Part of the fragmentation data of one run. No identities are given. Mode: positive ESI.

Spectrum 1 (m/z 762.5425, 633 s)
above 50% of base peak: 117.0896 175.1316 203.0912 232.1098 389.2521 409.2697 438.2902 447.2928 496.3247 525.3484 563.3826 | 20-50%: 108.0850 157.1218 186.1264 233.1709 467.8125 505.3417 554.3730 621.4167 679.4609 737.4993 738.5034

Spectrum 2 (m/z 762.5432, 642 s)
above 50% of base peak: 99.0795 115.0751 117.0902 157.1220 175.1315 186.1252 389.2520 409.2677 438.2927 447.2931 467.3091 496.3318 505.3385 525.3508 563.3816 621.4170 679.4619 737.5020 | 20-50%: 233.1740 380.2462 467.8112 554.8676

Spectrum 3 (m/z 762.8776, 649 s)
above 50% of base peak: 117.0908 175.1329 380.2468 409.2673 438.2904 447.2923 467.3122 496.3287 505.3327 525.3523 621.4186 679.4590 737.5063 | 20-50%: 157.1219 186.1246 233.1737 313.1985 389.2481 438.7886 554.3729 563.3763 738.5063

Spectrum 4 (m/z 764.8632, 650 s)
above 50% of base peak: 764.8632 | 5-20%: 99.0801 117.0913 157.1025 175.1323 186.1238 389.2501 409.2696 438.2888 447.2930 467.3073 467.8118 496.3323 496.8342 505.3323 525.3531 554.3748 563.3765 583.3930 621.4186 679.4603 737.5020

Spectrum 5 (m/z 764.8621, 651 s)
above 50% of base peak: 764.8621 | 5-20%: 117.0903 175.1311 186.1239 380.2484 389.2522 409.2658 438.2876 447.2916 467.3081 467.8120 496.3315 505.3326 525.3518 554.3676 554.8766 563.3763 583.3968 612.4134 621.4229 679.4602 737.5039

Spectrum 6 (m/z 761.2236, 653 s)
above 50% of base peak: 117.0902 157.1216 175.1338 380.2439 389.2500 409.2674 438.2905 447.2899 467.3094 467.8148 496.3299 525.3521 554.3748 621.4199 679.4590 737.4955 | 20-50%: 215.1455 233.1722 496.8341 505.3289 563.3765 738.5048

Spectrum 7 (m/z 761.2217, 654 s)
above 50% of base peak: 117.0905 175.1326 409.2678 438.2863 447.2943 467.3098 496.3300 505.3342 525.3511 563.3747 621.4189 679.4583 737.5004 | 20-50%: 157.1226 186.1236 233.1731 380.2456 438.7886 467.8109 496.8304 554.3766 583.3937

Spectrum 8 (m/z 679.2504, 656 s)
above 50% of base peak: 337.1032 365.1347 | 20-50%: 366.1378 | 5-20%: 338.1092 | below 5%: 367.1443

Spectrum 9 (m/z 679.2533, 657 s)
above 50% of base peak: 365.1349 | 20-50%: 337.1044 | 5-20%: 338.1051 366.1377

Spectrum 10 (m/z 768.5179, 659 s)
above 50% of base peak: 764.8632 765.1991 | 20-50%: 764.5299 765.5308 | 5-20%: 232.1103 679.4688 765.8693 | below 5%: 115.0748 447.2930 737.5093 764.7776

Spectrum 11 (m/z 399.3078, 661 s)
above 50% of base peak: 399.3066 | 5-20%: 115.9627 396.4196 397.4185

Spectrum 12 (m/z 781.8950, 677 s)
above 50% of base peak: 117.0907 409.2671 447.2893 467.3126 563.3794 621.4181 679.4642 737.5117 | 20-50%: 99.0807 137.1084 175.1335 233.1733 313.1964 331.2066 351.2296 381.2464 389.2527 496.3337 496.8347 525.3449 554.8787 583.9058

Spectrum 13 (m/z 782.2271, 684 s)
above 50% of base peak: 117.0908 175.1323 186.1219 380.2468 389.2503 409.2684 438.2894 438.7989 447.2916 467.3112 467.8123 505.3405 525.3542 525.8503 621.4203 679.4567 737.4993 | 20-50%: 99.0823 137.1067 233.1717 261.1338 409.7716

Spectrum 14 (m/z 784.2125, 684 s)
above 50% of base peak: 784.2110 | 20-50%: 467.3119 | 5-20%: 117.0917 175.1342 186.1253 380.2500 389.2491 409.2670 409.7713 438.2917 447.2943 467.8097 496.3286 496.8297 505.3303 525.3505 554.3749 563.3701 583.3901 583.8943 679.4541 737.5001

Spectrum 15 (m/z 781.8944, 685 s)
above 50% of base peak: 117.0907 157.1229 175.1321 233.1730 380.2487 389.2501 409.2680 409.7690 438.2870 447.2942 467.3098 496.3293 496.8343 505.3338 525.3478 554.3713 563.3785 621.4204 679.4634 737.5013 | 20-50%: 467.8123 583.3943

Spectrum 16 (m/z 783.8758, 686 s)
above 50% of base peak: 783.8746 | 5-20%: 99.0797 117.0904 175.1331 186.1244 233.1738 380.2467 389.2502 409.2708 438.2874 438.7922 447.2995 467.3116 496.3315 505.3362 525.3524 525.8531 554.3752 563.3736 583.9021 679.4556 737.5001

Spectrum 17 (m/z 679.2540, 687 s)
above 50% of base peak: 365.1354 | 20-50%: 337.1044 | 5-20%: 338.1046 366.1389

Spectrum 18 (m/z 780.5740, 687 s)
above 50% of base peak: 117.0911 175.1327 380.2480 409.2662 438.2895 438.7888 447.2945 467.3088 496.3344 525.3532 554.3790 583.4012 737.5057 | 20-50%: 186.1228 389.2493 467.8124 496.8303 505.3317 525.8503 563.3804 612.4150 679.4623

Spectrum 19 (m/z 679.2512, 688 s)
above 50% of base peak: 365.1363 | 20-50%: 337.1041 366.1399 | 5-20%: 338.1077

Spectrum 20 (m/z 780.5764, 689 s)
above 50% of base peak: 117.0909 175.1328 409.2690 438.2872 447.2928 467.3087 467.8128 496.3277 737.5075 | 20-50%: 186.1225 351.2274 371.2389 380.2488 389.2527 496.8320 525.3503 525.8557 554.3734 583.3936 612.9194 621.4229 679.4605

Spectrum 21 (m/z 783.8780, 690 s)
above 50% of base peak: 783.8769 | 5-20%: 99.0793 117.0907 175.1326 186.1243 380.2469 409.2692 438.2882 438.7918 447.2934 467.3099 467.8109 496.3296 496.8354 505.3339 525.3557 525.8569 554.3754 583.3918 621.4228 679.4577 737.5036

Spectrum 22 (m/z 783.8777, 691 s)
above 50% of base peak: 783.8768 | 5-20%: 117.0917 175.1318 186.1239 380.2456 409.2644 438.2901 438.7855 447.2916 467.3092 496.3336 496.8259 505.3328 525.3514 525.8532 554.3733 554.8727 563.3750 583.3912 621.4168 679.4645 737.5021

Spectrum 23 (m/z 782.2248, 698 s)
above 50% of base peak: 87.0445 117.0897 175.1328 186.1233 380.2454 389.2511 409.2657 438.2910 447.2920 467.3108 496.3310 505.3324 525.3489 554.3735 621.4243 679.4579 737.5026 | 20-50%: 99.0797 496.8294 525.8541 554.8765 563.3826

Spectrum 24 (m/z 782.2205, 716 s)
above 50% of base peak: 99.0796 117.0917 175.1333 186.1254 380.2463 389.2520 409.2710 438.2834 438.7834 447.2915 467.3070 496.3300 496.8365 525.3470 525.8533 554.3765 563.3777 679.4525 737.5062 | 20-50%: 313.1981 467.8087 621.4248

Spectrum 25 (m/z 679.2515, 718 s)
above 50% of base peak: 365.1362 | 20-50%: 337.1059 366.1397 | 5-20%: 338.1102

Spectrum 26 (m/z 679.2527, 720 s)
above 50% of base peak: 365.1354 | 20-50%: 337.1046 | 5-20%: 338.1091 366.1386

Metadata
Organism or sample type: Homo sapiens
Instrument: maXis
Preparation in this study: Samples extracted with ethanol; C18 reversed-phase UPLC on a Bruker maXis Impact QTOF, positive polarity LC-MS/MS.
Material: feces
Method: C18 RP-UPLC maXis Impact positive mode
Clinical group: healthy late preterm infant
